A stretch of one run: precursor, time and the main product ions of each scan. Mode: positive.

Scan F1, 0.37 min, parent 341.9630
ProductMz | Abundance
62.982 | 7
80.948 | 35
82.945 | 4
90.977 | 13
104.992 | 3
149.019 | 100
150.022 | 3
162.998 | 12
164.921 | 6
174.014 | 5
176.066 | 26
191.041 | 4
210.042 | 4
216.922 | 3
226.045 | 39
228.052 | 8
253.038 | 3
274.965 | 4
275.048 | 6
319.155 | 6

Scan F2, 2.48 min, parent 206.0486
ProductMz | Abundance
84.960 | 100
89.101 | 4
90.977 | 4
91.891 | 8
96.922 | 4
102.970 | 5
120.981 | 5
125.987 | 36
143.997 | 32
147.081 | 4
204.133 | 4

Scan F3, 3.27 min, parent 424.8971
ProductMz | Abundance
51.995 | 5
56.930 | 4
75.903 | 5
77.912 | 6
80.948 | 7
90.977 | 100
172.166 | 7
210.972 | 5
220.935 | 62
276.944 | 5
288.922 | 36
331.795 | 6

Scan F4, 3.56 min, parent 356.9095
ProductMz | Abundance
64.946 | 3
80.948 | 6
90.977 | 100
175.149 | 4
177.052 | 4
182.844 | 4
220.935 | 75
221.938 | 6
225.800 | 4
237.752 | 3
288.922 | 39
322.226 | 4

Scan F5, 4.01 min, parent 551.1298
ProductMz | Abundance
90.977 | 3
121.036 | 4
123.875 | 4
142.939 | 30
162.041 | 4
164.921 | 100
168.174 | 4
197.911 | 3
202.991 | 3
211.999 | 4
219.804 | 4
221.249 | 4
232.909 | 18
236.170 | 3
252.151 | 4
280.836 | 4
324.237 | 4
411.741 | 4

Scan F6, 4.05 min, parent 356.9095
ProductMz | Abundance
56.044 | 3
81.070 | 3
90.977 | 100
125.833 | 4
160.030 | 4
220.935 | 66
225.117 | 3
272.017 | 4
288.922 | 24

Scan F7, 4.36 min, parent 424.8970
ProductMz | Abundance
63.076 | 3
67.886 | 4
70.981 | 3
78.880 | 3
80.948 | 5
86.097 | 5
90.956 | 4
90.977 | 100
120.902 | 4
125.012 | 5
179.154 | 4
195.932 | 4
220.935 | 67
221.938 | 4
228.852 | 4
262.946 | 4
263.810 | 4
288.922 | 31
305.829 | 4
314.218 | 4
342.726 | 4

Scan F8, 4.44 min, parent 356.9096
ProductMz | Abundance
80.948 | 3
90.977 | 100
220.935 | 56
288.922 | 25
310.198 | 3

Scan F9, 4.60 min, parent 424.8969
ProductMz | Abundance
80.948 | 4
90.977 | 100
91.892 | 8
107.090 | 3
108.045 | 3
220.935 | 64
246.830 | 4
279.934 | 4
288.922 | 31
336.235 | 4

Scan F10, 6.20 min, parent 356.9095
ProductMz | Abundance
80.948 | 5
82.041 | 4
90.977 | 100
97.126 | 4
110.980 | 4
118.024 | 4
134.108 | 6
144.143 | 5
149.819 | 5
178.826 | 4
194.083 | 5
220.935 | 58
248.751 | 5
288.922 | 25

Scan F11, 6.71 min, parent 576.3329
ProductMz | Abundance
90.977 | 14
91.892 | 4
111.044 | 5
119.086 | 100
120.089 | 8
133.065 | 11
135.080 | 4
158.964 | 8
226.952 | 11
263.128 | 5

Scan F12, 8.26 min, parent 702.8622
ProductMz | Abundance
53.906 | 3
90.977 | 65
91.891 | 4
101.100 | 4
158.964 | 59
170.845 | 3
189.052 | 4
206.953 | 4
226.952 | 100
283.946 | 4
326.749 | 4
350.086 | 4
362.927 | 12
410.358 | 4
430.915 | 4
448.896 | 4
658.410 | 4
668.703 | 4

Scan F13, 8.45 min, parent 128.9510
ProductMz | Abundance
77.999 | 20
86.007 | 7
87.004 | 100
88.953 | 6
96.009 | 7
111.968 | 4
113.964 | 49

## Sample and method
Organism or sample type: Homo sapiens
Instrument: Q Exactive
Material: serum
Project: U19 T1000 Serum Untargeted Metabolomics
Accession: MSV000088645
